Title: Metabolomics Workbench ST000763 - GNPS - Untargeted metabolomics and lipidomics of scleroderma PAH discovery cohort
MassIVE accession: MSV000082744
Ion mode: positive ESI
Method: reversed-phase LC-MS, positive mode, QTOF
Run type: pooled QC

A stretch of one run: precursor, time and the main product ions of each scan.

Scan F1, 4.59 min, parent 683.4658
- main peaks [over 20%]: 623.3176	683.4680
- other peaks [up to 20%]: 336.1797	509.1825	510.1931	511.1910	565.2593	566.2543	567.2485	622.3161

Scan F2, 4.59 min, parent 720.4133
- main peaks [over 20%]: 720.4151
- other peaks [up to 20%]: 83.0872	100.1136	509.1873	565.2531	621.3126	718.1153

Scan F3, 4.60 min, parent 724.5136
- main peaks [over 20%]: 683.2314	724.5136
- other peaks [up to 20%]: 100.1139	102.1290	103.1338	621.3094	622.3215	623.3202	625.4062	722.2097

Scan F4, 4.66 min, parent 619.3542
- main peaks [over 20%]: 509.1839	565.2532	619.3476
- other peaks [up to 20%]: 269.1256	431.1287

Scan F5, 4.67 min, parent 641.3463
- main peaks [over 20%]: 624.3195
- other peaks [up to 20%]: 455.1287	456.1317	510.1890	511.1915	512.1944	567.2549	568.2573	623.3168	641.3463

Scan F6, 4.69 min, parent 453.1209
- main peaks [over 20%]: 453.1218
- other peaks [up to 20%]: 141.0081	141.0668	143.0881	205.0348	205.0491	223.0514	239.0443	279.1091	397.0622

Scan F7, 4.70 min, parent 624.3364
- main peaks [over 20%]: 511.1882	512.1959	567.2530	568.2563
- other peaks [up to 20%]: 280.1193	336.1782	337.1856	455.1299	456.1319	510.1903

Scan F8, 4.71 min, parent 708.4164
- main peaks [over 20%]: 88.1133	708.4071
- other peaks [up to 20%]: 88.0759	509.1867	565.2460	621.3103	706.1551

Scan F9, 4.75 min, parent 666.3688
- main peaks [over 20%]: 621.3107	666.3690
- other peaks [up to 20%]: 335.1779	433.1530	453.1242	509.1846	565.2469

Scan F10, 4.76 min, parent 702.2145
- main peaks [over 20%]: 341.0183	355.0691	371.1013	429.0883	445.1198	702.2114
- other peaks [up to 20%]: 223.0628	267.0002	281.0518	667.1771

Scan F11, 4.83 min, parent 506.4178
- main peaks [over 20%]: 88.1138	506.4177
- other peaks [up to 20%]: 88.0766	471.2062

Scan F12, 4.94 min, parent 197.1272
- main peaks [over 20%]: 113.0363	137.1110	152.9285	155.0777	155.0891	155.9764	197.1272
- other peaks [up to 20%]: 112.0534	113.9508	155.1117

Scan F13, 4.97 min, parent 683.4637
- main peaks [over 20%]: 511.1836	623.3231	683.4645
- other peaks [up to 20%]: 59.0614	567.2498	622.3109	623.2085	623.4129	623.4342	623.4501

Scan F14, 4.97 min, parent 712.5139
- main peaks [over 20%]: 712.5082
- other peaks [up to 20%]: 59.0625	59.0677	88.1136	184.0735	322.2399	625.4099	652.4258

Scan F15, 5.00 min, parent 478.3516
- main peaks [over 20%]: 88.0774	88.1134	478.3568
- other peaks [up to 20%]: 149.0209	336.1689	336.1982	355.0753	361.1019	418.1673	433.3301

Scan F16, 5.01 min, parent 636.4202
- main peaks [over 20%]: 563.2265	619.2948
- other peaks [up to 20%]: 225.0307	257.1896	269.1888	281.0953	395.0427	507.1664	566.1670	636.4138

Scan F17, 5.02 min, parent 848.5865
- main peaks [over 20%]: 848.5812
- other peaks [up to 20%]: 184.0718	553.3494	665.5125	697.5221	719.4233	788.4874	789.5008	830.5653	831.5342

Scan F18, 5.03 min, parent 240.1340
- main peaks [over 20%]: 85.0371	127.0863	180.9775	198.1306	240.1358
- other peaks [up to 20%]: 84.0805	85.0448	141.1083	195.1241	223.0995

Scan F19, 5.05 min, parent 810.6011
- main peaks [over 20%]: 184.0738	752.5268	792.5911
- other peaks [up to 20%]: 550.4802	627.5229	697.5413	698.5193	750.4664	750.5121

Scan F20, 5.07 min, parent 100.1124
- main peaks [over 20%]: 55.0575	83.0875	100.1139
- other peaks [up to 20%]: 53.0430

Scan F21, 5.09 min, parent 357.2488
- main peaks [over 20%]: 162.9476	236.2408	348.2442	357.2502
- other peaks [up to 20%]: 88.1088	93.0735	100.1100	118.9244	222.0226	264.2680

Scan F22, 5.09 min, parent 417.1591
- main peaks [over 20%]: 357.2515	417.1622
- other peaks [up to 20%]: 147.1165	162.9407	223.0549	279.1242	335.1775	348.2428	357.7472	361.0945

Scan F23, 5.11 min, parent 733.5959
- main peaks [over 20%]: 184.0735	675.5454
- other peaks [up to 20%]: 733.5965

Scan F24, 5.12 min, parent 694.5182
- main peaks [over 20%]: 579.5353	694.5151
- other peaks [up to 20%]: 74.0994	448.7821	474.4720	492.4790	654.4149	664.9821	669.4597	692.2927

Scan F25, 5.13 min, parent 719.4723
- main peaks [over 20%]: 219.1745	702.4512	719.4730
- other peaks [up to 20%]: 184.0747	203.1403	496.2798	616.4136	646.3950	660.4195	697.5286

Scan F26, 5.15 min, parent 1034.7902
- main peaks [over 20%]: 638.4517	697.5262	1034.7842
- other peaks [up to 20%]: 412.3836	413.2755	643.2933	644.2767	644.3009	698.5293	698.5555

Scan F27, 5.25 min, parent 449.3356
- main peaks [over 20%]: 59.0629	419.2431	449.3398
- other peaks [up to 20%]: 271.1203	298.2906	301.1446	350.3426	366.1796

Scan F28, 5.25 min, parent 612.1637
- main peaks [over 20%]: 207.0313	223.0655	281.0512	297.0824	355.0698	612.1639
- other peaks [up to 20%]: 267.0007	371.0981	373.0940	595.1445

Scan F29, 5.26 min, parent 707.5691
- main peaks [over 20%]: 648.4925	707.5697
- other peaks [up to 20%]: 185.0773	492.4800	494.4929	500.4788	500.4965	518.4916	524.5023	677.9952

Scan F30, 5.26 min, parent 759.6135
- main peaks [over 20%]: 184.0736	701.5603	759.6029

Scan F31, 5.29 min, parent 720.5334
- main peaks [over 20%]: 621.3472
- other peaks [up to 20%]: 415.1799	720.5312

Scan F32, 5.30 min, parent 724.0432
- main peaks [over 20%]: 540.4769	541.4816	664.4669	665.4741	724.0411
- other peaks [up to 20%]: 146.9828	500.4798

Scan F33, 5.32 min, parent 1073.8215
- main peaks [over 20%]: 723.5411	1073.8163
- other peaks [up to 20%]: 540.4820	664.4579	724.5383

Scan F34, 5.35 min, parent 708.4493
- main peaks [over 20%]: 88.1130	621.3498
- other peaks [up to 20%]: 88.0774	259.2030	494.4964	525.5051	567.4575	648.4814	649.4977	691.3513

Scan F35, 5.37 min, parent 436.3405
- main peaks [over 20%]: 149.0235	391.2808	436.3409
- other peaks [up to 20%]: 100.1099	167.0310	239.1464	261.1466	279.1516	279.1649	419.3149

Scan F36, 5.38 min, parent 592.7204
- main peaks [over 20%]: 575.5099	592.7188
- other peaks [up to 20%]: 83.0877	100.1113	451.4321	547.3948	575.4889	575.5432

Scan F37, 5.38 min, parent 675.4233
- main peaks [over 20%]: 184.0728	675.4232
- other peaks [up to 20%]: 124.9991	617.1808	657.5212	673.4272

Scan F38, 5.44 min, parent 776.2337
- main peaks [over 20%]: 281.0510	355.0700	371.1013	429.0886	445.1202	503.1073	741.1940	776.2318
- other peaks [up to 20%]: 266.9985	341.0179

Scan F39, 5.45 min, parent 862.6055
- main peaks [over 20%]: 804.5537	862.6034
- other peaks [up to 20%]: 184.0732	602.5244

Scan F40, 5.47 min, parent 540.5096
- main peaks [over 20%]: 540.5034
- other peaks [up to 20%]: 59.0620	88.1162	499.3961

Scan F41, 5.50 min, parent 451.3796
- main peaks [over 20%]: 409.3282	451.3786
- other peaks [up to 20%]: 151.0750	165.0914	177.0939	191.1059	279.1977	335.2589	352.3591	391.3229

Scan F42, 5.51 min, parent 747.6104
- main peaks [over 20%]: 184.0732	689.5603	747.6017
- other peaks [up to 20%]: 729.6074

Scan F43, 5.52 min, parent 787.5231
- main peaks [over 20%]: 787.5342
- other peaks [up to 20%]: 184.0732	444.2156	601.5249	624.4097	646.4918	728.4551	729.5158	729.5763	770.5417

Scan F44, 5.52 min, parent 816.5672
- main peaks [over 20%]: 184.0728	490.2900	758.5699
- other peaks [up to 20%]: 219.1739	220.1775	600.5042	711.5401	757.5143	786.4997	798.6164

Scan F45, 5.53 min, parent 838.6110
- main peaks [over 20%]: 780.5543	838.6084
- other peaks [up to 20%]: 184.0741	753.5242	820.6236

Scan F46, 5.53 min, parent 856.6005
- main peaks [over 20%]: 184.0737	631.4228	713.5021	755.5380	776.5088	796.5306	797.5175	798.5638	838.6274
- other peaks [up to 20%]: 628.2588

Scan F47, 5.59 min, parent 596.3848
- main peaks [over 20%]: 439.2062	495.2647	551.3305	596.3882
- other peaks [up to 20%]: 383.1458	439.1728

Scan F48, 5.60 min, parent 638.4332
- main peaks [over 20%]: 88.1133	621.3122	638.4286
- other peaks [up to 20%]: 88.0781	335.1638	453.1229	495.2654	509.1868	551.3307	565.2426

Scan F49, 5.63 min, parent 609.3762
- main peaks [over 20%]: 609.3760
- other peaks [up to 20%]: 59.0616	59.0653	100.1139	363.1616	419.2404	491.3968

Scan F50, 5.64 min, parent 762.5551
- main peaks [over 20%]: 621.4863	762.5616
- other peaks [up to 20%]: 124.9996	184.0738	219.1796	237.2214	335.2575	704.5258

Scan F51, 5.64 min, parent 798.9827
- main peaks [over 20%]: 184.0724

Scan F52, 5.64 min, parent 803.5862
- main peaks [over 20%]: 219.1747	220.1778	221.1809	786.5322
- other peaks [up to 20%]: 184.0730	620.4734	730.4734	744.4621

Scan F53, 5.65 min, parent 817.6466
- main peaks [over 20%]: 219.1741	730.5362
- other peaks [up to 20%]: 179.1060	184.0729	364.1859	526.2900	688.4026	744.4515	759.5828	817.6581

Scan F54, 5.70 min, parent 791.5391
- main peaks [over 20%]: 780.5534	791.5372
- other peaks [up to 20%]: 184.0739	619.4685	704.5762	733.5452	743.4625	756.5558	778.5377	779.5348

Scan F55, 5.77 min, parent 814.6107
- main peaks [over 20%]: 756.5537
- other peaks [up to 20%]: 184.0727

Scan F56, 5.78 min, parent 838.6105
- main peaks [over 20%]: 780.5546
- other peaks [up to 20%]: 184.0731	838.6076

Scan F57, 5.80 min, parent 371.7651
- main peaks [over 20%]: 162.9477	264.2663	362.7626	371.7652
- other peaks [up to 20%]: 104.1109	118.9209	222.0184	265.2665	265.2766	290.2789

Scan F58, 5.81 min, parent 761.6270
- main peaks [over 20%]: 184.0737	703.5742
- other peaks [up to 20%]: 761.6208

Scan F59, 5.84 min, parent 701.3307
- main peaks [over 20%]: 184.0729
- other peaks [up to 20%]: 86.0983	262.2483	683.5569

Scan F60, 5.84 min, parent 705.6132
- main peaks [over 20%]: 184.0734	185.0763	186.0779
- other peaks [up to 20%]: 124.9999	687.5721	703.3315

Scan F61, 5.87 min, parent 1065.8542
- main peaks [over 20%]: 703.5763	725.5612	1065.8473
- other peaks [up to 20%]: 184.0727	666.4646	666.4973	685.5585	756.5369	782.5908	804.5698

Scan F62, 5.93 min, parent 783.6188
- main peaks [over 20%]: 184.0728	185.0754
- other peaks [up to 20%]: 86.0976	125.0000	503.3357	520.3383	521.3423	781.0707

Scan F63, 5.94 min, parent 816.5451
- main peaks [over 20%]: 758.5618	816.5527
- other peaks [up to 20%]: 184.0730	603.5339	633.4848	729.5931	757.4764	757.5579	804.5503	806.5701

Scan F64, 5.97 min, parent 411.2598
- main peaks [over 20%]: 319.1944	320.1976
- other peaks [up to 20%]: 86.1017	124.9998	166.0645	318.1904	321.2149	345.2146	346.2115

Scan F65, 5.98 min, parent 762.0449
- main peaks [over 20%]: 762.0447
- other peaks [up to 20%]: 184.0738	502.3248	528.5109	599.5018	621.4885	703.5557	703.5940	748.5580	756.5491

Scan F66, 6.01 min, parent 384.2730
- main peaks [over 20%]: 162.9468	384.2766
- other peaks [up to 20%]: 82.0688	100.1101	101.1096	118.9206	222.0235	262.2499	288.9359	375.2750

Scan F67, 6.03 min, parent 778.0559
- main peaks [over 20%]: 184.0747	732.5543	751.5754	756.5495	778.0567
- other peaks [up to 20%]: 568.5053	595.4736	692.4999	727.5811	748.0362

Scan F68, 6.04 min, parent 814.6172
- main peaks [over 20%]: 184.0730	756.5540
- other peaks [up to 20%]: 629.5452	673.5200	754.5299	806.5707

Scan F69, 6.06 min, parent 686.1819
- main peaks [over 20%]: 281.0502	355.0712	371.1022	686.1840
- other peaks [up to 20%]: 207.0302	223.0624	266.9998	297.0813	341.0158	429.0852

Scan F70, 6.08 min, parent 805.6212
- main peaks [over 20%]: 184.0730	805.6208
- other peaks [up to 20%]: 621.4841	622.4893	645.4855	732.5611	745.4763	746.4771	782.5703	787.6166

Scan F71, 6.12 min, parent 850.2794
- main peaks [over 20%]: 281.0513	341.0174	355.0709	371.1024	429.0880	445.1198	815.2147
- other peaks [up to 20%]: 266.9992	297.0827	503.1088

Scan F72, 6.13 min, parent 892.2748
- main peaks [over 20%]: 550.3383	809.5753	821.5961	834.5883	892.2667
- other peaks [up to 20%]: 59.0645	184.0747	185.0780	615.5690	808.5792

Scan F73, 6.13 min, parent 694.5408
- main peaks [over 20%]: 579.5356
- other peaks [up to 20%]: 392.3894	579.5786

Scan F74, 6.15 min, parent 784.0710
- main peaks [over 20%]: 184.0735
- other peaks [up to 20%]: 86.0982	125.0002	185.0765

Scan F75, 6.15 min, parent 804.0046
- main peaks [over 20%]: 184.0742	621.4854	745.4774	782.5679	783.5751	784.5751
- other peaks [up to 20%]: 185.0794	526.3245	758.5712	758.5990

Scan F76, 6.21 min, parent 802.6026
- main peaks [over 20%]: 184.0723	219.1733	478.3314	502.3449	782.5634
- other peaks [up to 20%]: 220.1729	527.3319	674.4429	758.5483	758.5927

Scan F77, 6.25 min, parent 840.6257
- main peaks [over 20%]: 782.5686
- other peaks [up to 20%]: 184.0733	780.5397	822.6427

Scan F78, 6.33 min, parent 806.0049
- main peaks [over 20%]: 184.0727	747.4889	784.5834	785.5867	786.5887
- other peaks [up to 20%]: 622.4842	623.4976	746.4865	780.5519	781.5557

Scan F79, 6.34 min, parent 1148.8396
- main peaks [over 20%]: 758.5641	759.5812	780.5568	781.5466	1148.8353
- other peaks [up to 20%]: 184.0735	759.5518	781.5739	784.5798	785.5967

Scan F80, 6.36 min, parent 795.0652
- main peaks [over 20%]: 184.0735	780.5543	781.5560	782.5633	784.5826	785.5934	786.5835	786.6073	787.6010	795.0660

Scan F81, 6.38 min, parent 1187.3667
- main peaks [over 20%]: 784.5867	806.5654	807.5706	808.5806	1187.3539
- other peaks [up to 20%]: 747.4971	758.5678	780.5420	782.5653	785.5862

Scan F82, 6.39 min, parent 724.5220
- main peaks [over 20%]: 583.5091	724.5264
- other peaks [up to 20%]: 281.2727	335.2611	337.2744	388.2583	390.2805	444.2903	458.2704	460.2810

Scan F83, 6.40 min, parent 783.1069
- main peaks [over 20%]: 184.0731
- other peaks [up to 20%]: 125.0004	185.0764	758.5669	759.5712	780.5521	781.5558

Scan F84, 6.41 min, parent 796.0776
- main peaks [over 20%]: 184.0734	784.5833	785.5879	796.0732
- other peaks [up to 20%]: 579.5367	623.4980	624.5100	747.4939	748.4966	790.5682

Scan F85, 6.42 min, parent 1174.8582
- main peaks [over 20%]: 758.5731	780.5495	784.5844	785.5844	806.5645	807.5649	1174.8450
- other peaks [up to 20%]: 184.0721	759.5767	781.5604

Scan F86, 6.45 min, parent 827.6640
- main peaks [over 20%]: 184.0728	827.6628
- other peaks [up to 20%]: 125.0009	463.3265	602.5210	748.5076	807.5782	809.6417	811.0494	825.0286

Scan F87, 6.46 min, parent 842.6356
- main peaks [over 20%]: 784.5861	842.6381
- other peaks [up to 20%]: 184.0732

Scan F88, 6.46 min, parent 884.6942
- main peaks [over 20%]: 184.0736	784.5853	785.5908
- other peaks [up to 20%]: 603.5237	797.5857	824.5422	840.5504

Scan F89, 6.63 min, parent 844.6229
- main peaks [over 20%]: 761.5904	844.6168
- other peaks [up to 20%]: 184.0731	185.0738	744.5877	745.5834	757.6207	760.5828	785.4889	786.5917

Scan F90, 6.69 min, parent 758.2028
- main peaks [over 20%]: 184.0738
- other peaks [up to 20%]: 125.0001	185.0766

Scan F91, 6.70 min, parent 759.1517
- main peaks [over 20%]: 184.0737
- other peaks [up to 20%]: 125.0001	185.0759

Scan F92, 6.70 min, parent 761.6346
- main peaks [over 20%]: 184.0734	185.0759
- other peaks [up to 20%]: 86.0985	125.0007	184.9629	496.3409	497.3444	578.5248	759.1595

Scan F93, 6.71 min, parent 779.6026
- main peaks [over 20%]: 478.3296	504.3470	577.5200	596.5375	651.4379	720.5250
- other peaks [up to 20%]: 638.4323	638.5537	760.5851	761.5969

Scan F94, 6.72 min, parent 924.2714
- main peaks [over 20%]: 355.0700	371.1032	429.0884	924.2728
- other peaks [up to 20%]: 281.0518	341.0201	445.1214	503.1142	519.1400	889.2319

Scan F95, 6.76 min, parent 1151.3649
- main peaks [over 20%]: 760.5840	782.5662	1151.3569
- other peaks [up to 20%]: 184.0732	373.0957	599.4968	723.4952	761.5746	761.6016	783.5722

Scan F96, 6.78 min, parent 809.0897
- main peaks [over 20%]: 184.0736	625.5180
- other peaks [up to 20%]: 603.5305	749.4839	749.5188	750.5250	760.5790	782.5769	783.5573	788.6074

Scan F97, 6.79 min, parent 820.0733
- main peaks [over 20%]: 184.0737	810.5968	811.6049	812.6063
- other peaks [up to 20%]: 185.0784	761.5885	787.6075

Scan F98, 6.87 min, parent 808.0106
- main peaks [over 20%]: 184.0736	786.5980	787.6048	788.6050
- other peaks [up to 20%]: 185.0746	625.5174	651.5287	749.5045

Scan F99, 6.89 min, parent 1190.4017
- main peaks [over 20%]: 786.5989	808.5826
- other peaks [up to 20%]: 184.0725	625.5162	749.5129	787.6024	800.6167	809.5837

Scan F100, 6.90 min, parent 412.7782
- main peaks [over 20%]: 319.1956	412.7795
- other peaks [up to 20%]: 181.0262	222.0171	323.2200
